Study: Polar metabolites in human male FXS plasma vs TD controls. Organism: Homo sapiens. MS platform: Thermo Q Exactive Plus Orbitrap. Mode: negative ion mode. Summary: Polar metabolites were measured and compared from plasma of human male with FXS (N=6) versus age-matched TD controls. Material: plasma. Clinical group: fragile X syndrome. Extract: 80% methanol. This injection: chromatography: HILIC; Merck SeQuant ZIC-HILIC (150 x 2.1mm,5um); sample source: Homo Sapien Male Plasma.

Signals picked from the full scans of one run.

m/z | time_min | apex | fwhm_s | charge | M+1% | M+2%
563.432 | 1.87 | 1.4e5 | 13 | - | - | -
340.249 | 1.87 | 1.3e5 | 6 | - | - | -
312.230 | 1.87 | 1.2e5 | 7 | - | - | -
607.458 | 1.87 | 1.2e5 | 14 | - | - | -
323.169 | 1.87 | 1.2e5 | 7 | - | - | -
286.215 | 1.87 | 1.2e5 | 9 | - | - | -
267.699 | 1.87 | 1.1e5 | 13 | - | - | -
321.244 | 1.87 | 1.1e5 | 9 | - | - | -
534.389 | 1.87 | 8.2e4 | 13 | - | - | -
457.354 | 1.87 | 7.7e4 | 6 | - | - | -
444.321 | 1.87 | 6.9e4 | 13 | - | - | -
449.364 | 1.89 | 7.7e5 | 10 | 1 | 37 | -
360.077 | 1.89 | 6.3e5 | 10 | - | - | -
232.175 | 1.89 | 5.7e5 | 10 | 2 | 34 | -
535.401 | 1.89 | 4.8e5 | 11 | - | - | -
697.482 | 1.89 | 4.6e5 | 16 | - | - | -
847.591 | 1.89 | 4.1e5 | 20 | - | - | -
695.467 | 1.89 | 3.8e5 | 13 | 1 | 38 | -
429.374 | 1.89 | 3.4e5 | 10 | 1 | 34 | -
212.178 | 1.89 | 3.4e5 | 10 | - | - | -
869.575 | 1.89 | 3.1e5 | 11 | - | - | -
247.199 | 1.89 | 2.9e5 | 9 | - | - | -
236.680 | 1.89 | 2.5e5 | 8 | - | - | -
766.540 | 1.89 | 2.4e5 | 11 | - | - | -
223.672 | 1.89 | 2.4e5 | 10 | - | - | -
435.348 | 1.89 | 2.3e5 | 11 | - | - | -
362.075 | 1.89 | 2.2e5 | 11 | - | - | -
505.427 | 1.89 | 2.2e5 | 11 | - | - | -
266.189 | 1.89 | 2.1e5 | 9 | - | - | -
279.614 | 1.89 | 2.1e5 | 9 | - | - | -
826.561 | 1.89 | 1.4e5 | 8 | - | - | -
285.215 | 1.89 | 1.4e5 | 10 | - | - | -
235.170 | 1.89 | 1.1e5 | 9 | - | - | -
469.354 | 1.89 | 1.1e5 | 10 | - | - | -
491.375 | 1.90 | 6.4e5 | 11 | 1 | 36 | -
439.343 | 1.90 | 3.9e5 | 13 | - | - | -
267.233 | 1.90 | 3.9e5 | 10 | - | - | -
540.436 | 1.90 | 3.3e5 | 13 | - | - | -
311.223 | 1.90 | 3.1e5 | 11 | - | - | -
447.135 | 1.90 | 2.8e5 | 8 | - | - | -
515.375 | 1.90 | 2.7e5 | 7 | - | - | -
273.215 | 1.90 | 2.2e5 | 13 | - | - | -
259.028 | 1.90 | 2.1e5 | 7 | - | - | -
423.348 | 1.90 | 2.1e5 | 13 | - | - | -
507.369 | 1.90 | 2.0e5 | 16 | 1 | 45 | -
433.333 | 1.90 | 1.7e5 | 9 | - | - | -
451.343 | 1.90 | 1.4e5 | 8 | - | - | -
551.468 | 1.90 | 1.4e5 | 11 | - | - | -
287.223 | 1.90 | 9.6e4 | 11 | - | - | -
411.348 | 1.90 | 8.7e4 | 7 | - | - | -
549.380 | 1.90 | 7.6e4 | 10 | - | - | -
241.217 | 1.91 | 7.1e5 | 10 | 1 | 17 | -
229.054 | 1.91 | 5.0e5 | 7 | - | - | -
821.575 | 1.91 | 4.3e5 | 20 | 1 | 30 | -
267.197 | 1.91 | 3.9e5 | 10 | - | - | -
281.236 | 1.91 | 3.3e5 | 10 | - | - | -
171.102 | 1.91 | 2.9e5 | 23 | - | - | -
291.627 | 1.91 | 2.8e5 | 11 | - | - | -
511.401 | 1.91 | 2.4e5 | 14 | - | - | -
210.162 | 1.91 | 2.3e5 | 7 | - | - | -
748.530 | 1.91 | 2.0e5 | 10 | - | - | -
279.221 | 1.91 | 1.9e5 | 8 | - | - | -
756.556 | 1.91 | 1.7e5 | 11 | - | - | -
249.078 | 1.91 | 1.6e5 | 6 | - | - | -
275.202 | 1.91 | 9.6e4 | 5 | - | - | -
299.259 | 1.92 | 5.4e5 | 13 | - | - | -
278.220 | 1.92 | 4.8e5 | 7 | - | - | -
269.131 | 1.92 | 4.4e5 | 8 | - | - | -
371.170 | 1.92 | 4.3e5 | 7 | 1 | 23 | -
421.333 | 1.92 | 3.9e5 | 12 | 1 | 28 | -
255.244 | 1.92 | 3.1e5 | 12 | - | - | -
419.317 | 1.92 | 2.5e5 | 13 | 1 | 45 | -
536.404 | 1.92 | 1.7e5 | 16 | - | - | -
399.221 | 1.92 | 1.7e5 | 8 | - | - | -
453.359 | 1.92 | 1.6e5 | 10 | - | - | -
471.348 | 1.92 | 1.6e5 | 18 | - | - | -
485.386 | 1.92 | 1.5e5 | 13 | - | - | -
361.081 | 1.92 | 1.5e5 | 7 | - | - | -
254.189 | 1.92 | 1.5e5 | 11 | - | - | -
245.685 | 1.92 | 1.4e5 | 10 | - | - | -
353.233 | 1.92 | 1.3e5 | 10 | - | - | -
447.312 | 1.92 | 1.3e5 | 13 | - | - | -
611.489 | 1.92 | 1.2e5 | 7 | - | - | -
583.256 | 1.92 | 1.1e5 | 13 | - | - | -
482.357 | 1.92 | 1.1e5 | 17 | - | - | -
411.185 | 1.92 | 1.1e5 | 10 | - | - | -
239.201 | 1.92 | 1.1e5 | 11 | - | - | -
497.169 | 1.92 | 7.6e4 | 8 | - | - | -
531.369 | 1.92 | 7.6e4 | 11 | - | - | -
868.572 | 1.94 | 5.7e5 | 16 | - | - | -
483.370 | 1.94 | 4.1e5 | 13 | - | - | -
244.175 | 1.94 | 3.6e5 | 11 | - | - | -
509.385 | 1.94 | 3.5e5 | 9 | 1 | 29 | -
871.592 | 1.94 | 3.1e5 | 18 | - | - | -
461.328 | 1.94 | 2.9e5 | 11 | 1 | 44 | -
240.173 | 1.94 | 2.6e5 | 14 | - | - | -
722.515 | 1.94 | 2.5e5 | 14 | - | - | -
239.165 | 1.94 | 2.5e5 | 11 | - | - | -
840.541 | 1.94 | 2.4e5 | 13 | - | - | -
241.181 | 1.94 | 2.2e5 | 10 | - | - | -
90.952 | 1.94 | 1.5e5 | 16 | - | - | -
253.181 | 1.94 | 1.4e5 | 7 | - | - | -
265.181 | 1.94 | 1.3e5 | 11 | - | - | -
335.187 | 1.94 | 1.1e5 | 11 | - | - | -
515.265 | 1.94 | 1.1e5 | 13 | - | - | -
551.396 | 1.94 | 1.0e5 | 17 | - | - | -
291.124 | 1.94 | 7.8e5 | 11 | - | - | -
225.186 | 1.94 | 7.5e5 | 9 | 1 | 13 | -
489.359 | 1.94 | 5.7e5 | 10 | 1 | 42 | -
698.487 | 1.94 | 3.0e5 | 17 | 1 | 55 | -
435.312 | 1.94 | 2.5e5 | 10 | - | - | -
479.338 | 1.94 | 2.5e5 | 14 | - | - | -
220.941 | 1.94 | 2.4e5 | 8 | - | - | -
221.154 | 1.94 | 2.3e5 | 18 | - | - | -
673.481 | 1.94 | 2.2e5 | 26 | 1 | 55 | -
533.385 | 1.94 | 2.2e5 | 16 | - | - | -
443.317 | 1.94 | 2.1e5 | 12 | - | - | -
417.301 | 1.94 | 1.5e5 | 13 | - | - | -
609.474 | 1.94 | 1.4e5 | 13 | - | - | -
284.223 | 1.94 | 1.3e5 | 10 | - | - | -
237.149 | 1.94 | 1.2e5 | 7 | - | - | -
255.365 | 1.94 | 1.1e5 | 6 | - | - | -
270.208 | 1.94 | 1.1e5 | 7 | - | - | -
487.344 | 1.94 | 9.0e4 | 13 | - | - | -
371.190 | 1.96 | 3.7e5 | 7 | - | - | -
437.328 | 1.96 | 3.4e5 | 13 | 1 | 44 | -
391.286 | 1.96 | 3.2e5 | 12 | - | - | -
177.055 | 1.96 | 1.9e5 | 14 | - | - | -
239.085 | 1.96 | 1.8e5 | 7 | - | - | -
223.028 | 1.96 | 1.6e5 | 18 | - | - | -
393.301 | 1.96 | 1.5e5 | 14 | - | - | -
222.938 | 1.96 | 1.4e5 | 7 | - | - | -
227.038 | 1.97 | 5.3e5 | 7 | - | - | -
481.354 | 1.97 | 3.3e5 | 16 | - | - | -
241.072 | 1.97 | 2.1e5 | 13 | 2 | 43 | -
239.075 | 1.97 | 1.2e5 | 9 | - | - | -
484.373 | 1.97 | 1.1e5 | 14 | - | - | -
553.411 | 1.97 | 1.0e5 | 6 | - | - | -
469.380 | 1.97 | 9.9e4 | 11 | - | - | -
328.162 | 1.97 | 9.7e4 | 7 | - | - | -
512.404 | 1.97 | 8.7e4 | 6 | - | - | -
529.245 | 1.97 | 7.9e4 | 10 | - | - | -
377.270 | 1.97 | 6.6e4 | 14 | - | - | -
254.623 | 1.99 | 7.7e5 | 9 | 2 | 34 | -
205.159 | 1.99 | 5.6e5 | 14 | - | - | -
197.154 | 1.99 | 4.0e5 | 10 | - | - | -
672.470 | 1.99 | 3.7e5 | 13 | - | - | -
195.138 | 1.99 | 3.1e5 | 13 | - | - | -
244.138 | 1.99 | 2.5e5 | 9 | - | - | -
280.622 | 1.99 | 1.5e5 | 10 | - | - | -
211.170 | 1.99 | 1.0e5 | 6 | - | - | -
265.108 | 1.99 | 7.8e4 | 7 | - | - | -
413.201 | 1.99 | 7.0e5 | 10 | 1 | 21 | -
335.223 | 1.99 | 1.1e5 | 11 | - | - | -
392.289 | 1.99 | 1.0e5 | 9 | - | - | -
495.261 | 1.99 | 7.1e4 | 7 | - | - | -
378.167 | 1.99 | 6.8e4 | 7 | - | - | -
172.062 | 2.01 | 5.5e5 | 24 | - | - | -
116.024 | 2.01 | 3.1e5 | 13 | - | - | -
225.089 | 2.01 | 3.1e5 | 6 | - | - | -
182.130 | 2.01 | 2.3e5 | 11 | - | - | -
89.013 | 2.01 | 2.2e5 | 21 | - | - | -
239.105 | 2.01 | 1.9e5 | 13 | - | - | -
113.034 | 2.01 | 1.8e5 | 6 | - | - | -
166.061 | 2.01 | 1.5e5 | 7 | - | - | -
224.094 | 2.01 | 1.5e5 | 6 | - | - | -
153.029 | 2.01 | 1.4e5 | 6 | - | - | -
337.239 | 2.01 | 1.3e5 | 14 | - | - | -
243.033 | 2.01 | 9.1e4 | 6 | - | - | -
269.140 | 2.01 | 4.5e5 | 8 | 1 | 21 | -
365.270 | 2.01 | 3.8e5 | 11 | 1 | 24 | -
415.322 | 2.01 | 3.0e5 | 12 | 1 | 29 | -
245.067 | 2.01 | 1.8e5 | 9 | - | - | -
505.354 | 2.01 | 1.4e5 | 13 | - | - | -
407.280 | 2.01 | 1.3e5 | 12 | - | - | -
455.248 | 2.01 | 1.1e5 | 9 | - | - | -
510.253 | 2.01 | 8.7e4 | 10 | - | - | -
409.296 | 2.01 | 8.3e4 | 11 | - | - | -
477.323 | 2.01 | 7.6e4 | 7 | - | - | -
405.265 | 2.01 | 7.1e4 | 10 | - | - | -
82.040 | 2.03 | 6.8e5 | 9 | - | - | -
160.051 | 2.03 | 3.3e5 | 10 | - | - | -
227.120 | 2.03 | 2.9e5 | 7 | - | - | -
453.323 | 2.03 | 2.8e5 | 10 | - | - | -
183.067 | 2.03 | 2.7e5 | 65 | - | - | -
183.138 | 2.03 | 2.5e5 | 10 | - | - | -
179.071 | 2.03 | 2.2e5 | 10 | - | - | -
151.039 | 2.03 | 1.9e5 | 11 | - | - | -
256.101 | 2.03 | 1.6e5 | 9 | - | - | -
193.072 | 2.03 | 1.2e5 | 17 | - | - | -
397.223 | 2.03 | 1.1e5 | 10 | - | - | -
116.034 | 2.03 | 1.0e5 | 6 | - | - | -
617.475 | 2.04 | 1.6e5 | 10 | - | - | -
363.254 | 2.04 | 9.4e4 | 13 | - | - | -
415.216 | 2.04 | 7.9e4 | 7 | - | - | -
429.301 | 2.06 | 5.8e5 | 10 | 1 | 29 | -
313.120 | 2.06 | 4.4e5 | 9 | 1 | 17 | -
217.017 | 2.06 | 3.2e5 | 11 | - | - | -
163.076 | 2.06 | 2.7e5 | 24 | - | - | -
185.118 | 2.06 | 2.4e5 | 18 | - | - | -
